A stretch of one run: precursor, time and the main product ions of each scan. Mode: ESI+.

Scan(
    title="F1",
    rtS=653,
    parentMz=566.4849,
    mz_values=np.array([250.255, 252.269, 262.254, 263.257, 264.270, 265.273, 280.267, 282.282, 546.531, 547.527]),
    intensity_values=np.array([94, 112, 861, 194, 1000, 206, 121, 202, 68, 42])
)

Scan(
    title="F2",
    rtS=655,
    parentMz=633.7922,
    mz_values=np.array([59.052, 79.066, 81.031, 87.045, 99.081, 101.096, 108.086, 115.076, 117.092, 137.106, 157.122, 166.128, 174.072, 175.133, 186.124, 195.150, 215.159, 233.175, 234.180, 264.270, 291.218, 331.210, 371.240, 389.252, 390.254, 429.285, 447.298, 448.300, 503.318, 505.339, 506.338, 545.370, 563.383, 564.383, 603.410, 621.425]),
    intensity_values=np.array([116, 161, 186, 484, 417, 111, 894, 443, 1000, 465, 545, 423, 119, 797, 184, 118, 85, 341, 108, 91, 150, 106, 155, 315, 116, 91, 445, 127, 111, 318, 147, 93, 213, 125, 91, 288])
)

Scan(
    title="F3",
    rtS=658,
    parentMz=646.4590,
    mz_values=np.array([115.077, 117.092, 155.079, 157.104, 174.072, 175.072, 175.134, 186.125, 203.094, 204.092, 232.115, 233.113, 249.063, 261.135, 262.138, 290.156, 291.160, 328.185, 337.106, 365.148, 380.248, 389.256, 409.270, 423.188, 438.289, 438.795, 447.295, 467.311, 481.233, 496.333, 505.334, 539.280, 563.383, 564.386, 597.316, 621.422]),
    intensity_values=np.array([237, 569, 657, 203, 882, 333, 222, 344, 906, 441, 1000, 348, 726, 738, 250, 311, 228, 212, 322, 222, 343, 362, 433, 229, 361, 286, 549, 317, 274, 265, 561, 311, 412, 254, 371, 354])
)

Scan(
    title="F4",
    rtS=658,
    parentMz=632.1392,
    mz_values=np.array([59.051, 79.067, 81.032, 87.045, 99.081, 108.087, 115.077, 117.091, 137.108, 157.092, 157.123, 166.129, 175.133, 176.137, 177.121, 186.127, 195.150, 215.168, 224.170, 233.175, 255.160, 291.217, 313.199, 314.208, 331.207, 371.243, 389.253, 429.284, 447.298, 487.330, 505.336, 506.339, 545.363, 563.376, 621.417, 622.422]),
    intensity_values=np.array([82, 103, 94, 395, 314, 834, 464, 1000, 468, 81, 361, 368, 528, 79, 82, 117, 140, 100, 146, 435, 83, 136, 142, 85, 85, 81, 371, 157, 368, 84, 260, 113, 73, 352, 246, 116])
)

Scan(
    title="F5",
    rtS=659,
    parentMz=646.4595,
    mz_values=np.array([87.043, 97.065, 99.080, 117.093, 154.058, 155.080, 174.072, 175.072, 175.133, 203.093, 204.092, 232.116, 233.110, 249.064, 251.063, 261.138, 262.135, 290.157, 307.109, 328.184, 337.106, 365.146, 371.239, 389.254, 409.264, 423.189, 438.292, 438.788, 447.298, 467.314, 481.228, 505.336, 539.273, 563.382, 597.321, 621.417]),
    intensity_values=np.array([166, 158, 274, 373, 173, 528, 591, 446, 378, 1000, 286, 930, 284, 488, 181, 375, 188, 286, 311, 203, 314, 207, 151, 347, 222, 231, 295, 158, 392, 252, 181, 316, 222, 237, 166, 207])
)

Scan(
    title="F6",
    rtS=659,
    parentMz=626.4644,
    mz_values=np.array([87.045, 117.091, 157.124, 175.133, 477.995, 541.013, 623.036, 624.037]),
    intensity_values=np.array([57, 153, 54, 95, 41, 96, 1000, 264])
)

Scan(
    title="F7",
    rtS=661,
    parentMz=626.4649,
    mz_values=np.array([87.045, 117.092, 175.132, 478.992, 541.012, 623.036, 624.038]),
    intensity_values=np.array([50, 111, 56, 68, 65, 1000, 229])
)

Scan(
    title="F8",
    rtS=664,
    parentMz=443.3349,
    mz_values=np.array([315.099, 389.171, 441.320, 443.337]),
    intensity_values=np.array([82, 101, 72, 1000])
)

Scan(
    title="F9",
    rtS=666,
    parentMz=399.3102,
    mz_values=np.array([88.073, 115.964, 396.422, 397.307, 397.385, 397.426, 399.311]),
    intensity_values=np.array([32, 35, 392, 29, 32, 227, 1000])
)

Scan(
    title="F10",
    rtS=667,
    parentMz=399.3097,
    mz_values=np.array([88.075, 107.085, 115.963, 133.103, 133.977, 147.116, 161.134, 396.423, 397.430, 399.310]),
    intensity_values=np.array([46, 35, 54, 46, 41, 47, 39, 321, 204, 1000])
)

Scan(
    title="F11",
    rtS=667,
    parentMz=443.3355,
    mz_values=np.array([179.067, 259.036, 315.100, 333.107, 389.172, 441.322, 443.335]),
    intensity_values=np.array([45, 66, 39, 36, 97, 57, 1000])
)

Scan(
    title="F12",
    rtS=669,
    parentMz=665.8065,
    mz_values=np.array([99.083, 115.076, 117.092, 155.079, 157.123, 174.073, 175.069, 175.134, 186.126, 203.092, 204.092, 232.114, 233.118, 233.175, 247.049, 249.068, 261.138, 328.184, 351.230, 371.248, 380.250, 389.255, 409.264, 409.771, 438.294, 447.294, 448.298, 467.312, 467.819, 496.333, 503.317, 505.337, 506.352, 563.379, 621.415, 663.465]),
    intensity_values=np.array([346, 286, 575, 582, 421, 1000, 301, 462, 366, 531, 265, 581, 293, 312, 303, 298, 668, 346, 289, 282, 454, 738, 459, 274, 585, 745, 276, 572, 252, 409, 281, 625, 272, 762, 740, 450])
)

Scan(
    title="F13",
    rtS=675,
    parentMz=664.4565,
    mz_values=np.array([117.090, 155.079, 157.123, 174.072, 175.072, 175.134, 203.094, 204.092, 232.116, 233.111, 233.176, 249.064, 261.139, 262.134, 290.160, 291.153, 307.108, 313.198, 380.253, 389.254, 390.256, 409.269, 409.769, 423.195, 438.292, 438.795, 439.296, 447.292, 467.310, 467.820, 496.334, 505.341, 525.354, 563.385, 597.314, 621.419]),
    intensity_values=np.array([442, 545, 243, 925, 354, 390, 1000, 345, 835, 386, 400, 475, 597, 421, 269, 285, 233, 259, 258, 686, 242, 405, 255, 235, 729, 281, 242, 681, 647, 332, 414, 541, 345, 444, 337, 554])
)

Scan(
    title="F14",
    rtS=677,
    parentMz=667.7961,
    mz_values=np.array([117.091, 155.080, 174.071, 175.070, 175.134, 186.127, 203.094, 204.091, 209.033, 232.115, 233.113, 247.048, 249.062, 261.133, 262.134, 290.157, 307.105, 313.196, 365.148, 380.248, 389.252, 409.268, 438.289, 438.792, 447.293, 467.310, 467.816, 496.332, 505.334, 525.348, 539.272, 563.378, 597.320, 621.422, 655.358, 667.795]),
    intensity_values=np.array([148, 100, 170, 68, 104, 56, 129, 119, 70, 203, 86, 66, 90, 93, 47, 58, 54, 69, 55, 55, 109, 122, 88, 47, 161, 76, 47, 63, 134, 56, 98, 78, 63, 151, 81, 1000])
)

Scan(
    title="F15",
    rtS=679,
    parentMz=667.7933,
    mz_values=np.array([117.092, 155.079, 157.105, 157.121, 174.073, 175.071, 175.133, 203.093, 204.090, 209.031, 232.115, 247.048, 249.063, 261.136, 290.154, 307.105, 331.212, 380.251, 389.254, 409.269, 409.773, 438.293, 440.211, 447.294, 467.315, 467.818, 496.274, 496.336, 496.835, 505.339, 525.353, 539.277, 552.339, 563.380, 621.420, 667.793]),
    intensity_values=np.array([96, 79, 49, 53, 141, 60, 71, 106, 60, 60, 172, 65, 71, 115, 58, 47, 46, 88, 109, 55, 60, 66, 58, 137, 77, 51, 87, 65, 51, 103, 51, 46, 52, 131, 128, 1000])
)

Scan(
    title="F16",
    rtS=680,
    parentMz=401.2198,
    mz_values=np.array([115.965, 147.115, 191.145, 208.034, 246.090, 248.069, 263.055, 264.104, 271.110, 328.034, 352.681, 353.147, 353.182, 353.679, 354.181, 399.310]),
    intensity_values=np.array([57, 76, 70, 67, 50, 136, 57, 145, 65, 57, 535, 63, 146, 149, 69, 1000])
)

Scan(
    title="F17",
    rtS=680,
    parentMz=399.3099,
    mz_values=np.array([115.963, 147.114, 191.144, 248.071, 264.106, 344.663, 352.680, 353.183, 353.678, 399.310]),
    intensity_values=np.array([71, 74, 49, 105, 52, 48, 255, 76, 47, 1000])
)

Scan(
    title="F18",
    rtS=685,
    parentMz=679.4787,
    mz_values=np.array([108.088, 115.076, 117.091, 157.105, 157.122, 174.071, 175.132, 186.122, 313.197, 337.106, 338.114, 365.138, 366.142, 367.152, 380.245, 389.254, 408.763, 409.269, 438.291, 445.276, 447.294, 466.306, 467.314, 467.818, 496.335, 496.837, 505.335, 525.360, 554.380, 561.366, 563.375, 583.401, 619.401, 621.425, 677.133, 677.467]),
    intensity_values=np.array([70, 78, 145, 91, 141, 84, 135, 134, 64, 471, 62, 1000, 220, 72, 124, 158, 62, 91, 314, 75, 284, 59, 193, 116, 195, 137, 193, 97, 113, 68, 142, 57, 62, 79, 114, 74])
)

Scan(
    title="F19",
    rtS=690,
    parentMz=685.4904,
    mz_values=np.array([99.080, 115.077, 117.090, 155.080, 157.112, 174.072, 175.133, 186.125, 203.094, 204.091, 232.113, 233.177, 261.137, 313.201, 331.214, 342.222, 351.227, 371.240, 380.248, 389.253, 409.267, 438.288, 438.788, 447.294, 467.310, 496.336, 505.336, 525.356, 525.860, 554.372, 563.378, 564.380, 621.419, 622.419, 679.462, 680.462]),
    intensity_values=np.array([328, 253, 584, 422, 282, 558, 520, 254, 572, 376, 738, 413, 405, 344, 406, 318, 360, 283, 396, 614, 720, 565, 286, 708, 763, 519, 658, 389, 340, 340, 833, 264, 1000, 303, 908, 345])
)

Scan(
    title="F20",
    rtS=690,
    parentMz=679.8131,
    mz_values=np.array([87.046, 99.082, 108.087, 115.077, 117.092, 157.104, 157.124, 175.134, 186.126, 232.112, 233.177, 313.195, 331.210, 337.104, 342.225, 365.139, 366.142, 371.240, 380.249, 389.257, 409.273, 409.773, 438.290, 438.789, 447.297, 467.313, 467.815, 496.333, 496.841, 505.338, 506.332, 525.353, 554.377, 563.375, 583.398, 621.420]),
    intensity_values=np.array([148, 174, 157, 187, 354, 156, 131, 280, 135, 146, 193, 100, 166, 246, 127, 1000, 170, 112, 190, 325, 265, 215, 347, 219, 542, 327, 175, 308, 146, 317, 127, 171, 140, 297, 113, 244])
)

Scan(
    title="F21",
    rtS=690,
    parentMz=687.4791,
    mz_values=np.array([99.081, 117.092, 157.124, 174.074, 175.134, 186.125, 203.093, 204.092, 232.116, 249.064, 261.135, 262.135, 307.106, 313.200, 331.215, 351.226, 380.244, 389.256, 409.269, 438.293, 438.789, 447.296, 448.299, 467.312, 467.816, 496.331, 496.832, 505.338, 525.357, 563.381, 621.422, 622.429, 655.356, 679.466, 680.476, 687.476]),
    intensity_values=np.array([78, 146, 65, 61, 94, 66, 53, 56, 78, 119, 77, 89, 59, 64, 72, 72, 90, 136, 124, 117, 76, 149, 52, 92, 56, 133, 65, 162, 52, 144, 177, 58, 62, 141, 71, 1000])
)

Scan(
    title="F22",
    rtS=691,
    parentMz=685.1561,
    mz_values=np.array([99.081, 117.093, 155.080, 157.105, 174.073, 175.135, 186.124, 203.094, 232.114, 233.176, 249.062, 261.136, 313.200, 342.221, 371.247, 380.250, 389.252, 409.271, 409.769, 438.289, 438.789, 447.293, 448.299, 467.313, 467.813, 496.329, 496.836, 505.335, 525.351, 525.856, 563.381, 564.384, 621.422, 622.427, 679.466, 680.473]),
    intensity_values=np.array([410, 468, 410, 463, 411, 645, 414, 594, 763, 453, 311, 347, 281, 293, 326, 419, 587, 886, 296, 719, 328, 1000, 389, 767, 421, 503, 299, 723, 431, 495, 672, 333, 645, 426, 619, 400])
)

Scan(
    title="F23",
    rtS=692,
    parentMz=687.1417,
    mz_values=np.array([99.079, 117.092, 155.081, 157.123, 174.072, 175.133, 186.127, 203.094, 215.147, 232.118, 249.063, 261.134, 305.090, 307.105, 365.149, 380.247, 389.250, 409.268, 409.775, 438.290, 447.294, 467.312, 467.813, 496.336, 496.842, 505.336, 506.339, 525.358, 525.854, 554.372, 563.379, 621.419, 622.424, 679.465, 680.459, 687.141]),
    intensity_values=np.array([41, 78, 33, 34, 65, 60, 35, 80, 38, 81, 48, 41, 36, 49, 34, 76, 66, 93, 33, 82, 82, 123, 33, 66, 43, 104, 49, 51, 32, 34, 99, 131, 39, 115, 51, 1000])
)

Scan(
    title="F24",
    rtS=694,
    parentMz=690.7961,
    mz_values=np.array([99.082, 155.079, 174.075, 175.069, 175.133, 203.093, 209.034, 232.115, 233.112, 247.048, 249.062, 251.062, 261.138, 290.159, 307.104, 347.137, 365.147, 389.255, 423.189, 447.298, 481.239, 505.333, 539.275, 563.379, 597.316, 621.420, 622.415, 655.360, 656.365, 679.469, 680.461, 686.800, 687.140, 687.474, 687.811, 688.145]),
    intensity_values=np.array([54, 61, 208, 87, 69, 191, 85, 171, 121, 78, 125, 77, 123, 53, 96, 64, 95, 59, 97, 92, 111, 104, 114, 92, 103, 152, 52, 112, 54, 172, 61, 115, 947, 1000, 587, 213])
)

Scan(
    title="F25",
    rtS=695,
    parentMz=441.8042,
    mz_values=np.array([220.029, 232.053, 259.033]),
    intensity_values=np.array([742, 667, 1000])
)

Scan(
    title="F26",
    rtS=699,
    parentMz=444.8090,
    mz_values=np.array([167.035, 179.067, 259.035, 315.098, 343.164, 389.173]),
    intensity_values=np.array([376, 1000, 716, 617, 344, 775])
)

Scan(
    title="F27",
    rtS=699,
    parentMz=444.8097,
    mz_values=np.array([97.029, 179.068, 259.032, 315.098, 333.110, 389.167]),
    intensity_values=np.array([799, 660, 833, 1000, 703, 723])
)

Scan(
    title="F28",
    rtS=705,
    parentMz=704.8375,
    mz_values=np.array([99.081, 108.084, 115.073, 117.090, 157.124, 174.072, 175.132, 186.123, 203.094, 233.172, 273.190, 331.206, 351.228, 365.137, 371.241, 380.248, 389.253, 409.268, 438.291, 438.789, 447.297, 467.314, 467.821, 496.334, 496.839, 505.336, 506.343, 525.353, 525.849, 554.377, 563.378, 612.418, 612.914, 621.418, 679.461, 680.465]),
    intensity_values=np.array([211, 133, 178, 399, 145, 273, 195, 176, 139, 194, 123, 228, 140, 1000, 210, 122, 438, 346, 477, 255, 394, 344, 238, 446, 296, 455, 164, 479, 145, 154, 319, 170, 123, 242, 429, 135])
)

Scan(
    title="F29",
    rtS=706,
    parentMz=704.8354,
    mz_values=np.array([87.044, 99.082, 115.074, 117.091, 175.132, 186.124, 203.094, 232.113, 233.177, 313.199, 331.211, 351.220, 365.137, 366.143, 380.248, 389.252, 400.267, 409.264, 409.769, 438.293, 438.795, 447.294, 467.311, 467.817, 496.331, 496.827, 505.341, 506.348, 525.353, 554.374, 554.878, 563.377, 583.398, 621.423, 622.419, 679.464]),
    intensity_values=np.array([188, 286, 197, 452, 235, 291, 201, 293, 295, 183, 156, 179, 1000, 155, 314, 453, 155, 452, 158, 255, 283, 392, 416, 271, 390, 199, 569, 157, 552, 212, 208, 417, 156, 442, 222, 532])
)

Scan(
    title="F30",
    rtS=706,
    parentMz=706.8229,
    mz_values=np.array([115.076, 117.091, 157.104, 157.123, 175.135, 203.095, 232.113, 233.115, 247.047, 249.060, 261.138, 307.108, 351.228, 365.138, 366.138, 371.242, 380.248, 389.252, 409.263, 409.771, 438.290, 438.790, 447.296, 448.298, 467.314, 467.812, 496.335, 505.341, 525.356, 563.377, 564.379, 583.899, 621.427, 679.465, 680.452, 706.822]),
    intensity_values=np.array([53, 141, 48, 89, 67, 50, 94, 51, 60, 56, 59, 51, 49, 361, 67, 58, 102, 146, 79, 57, 230, 90, 122, 54, 94, 85, 117, 97, 62, 132, 65, 52, 98, 158, 51, 1000])
)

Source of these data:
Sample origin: Homo sapiens
MS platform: maXis
Preparation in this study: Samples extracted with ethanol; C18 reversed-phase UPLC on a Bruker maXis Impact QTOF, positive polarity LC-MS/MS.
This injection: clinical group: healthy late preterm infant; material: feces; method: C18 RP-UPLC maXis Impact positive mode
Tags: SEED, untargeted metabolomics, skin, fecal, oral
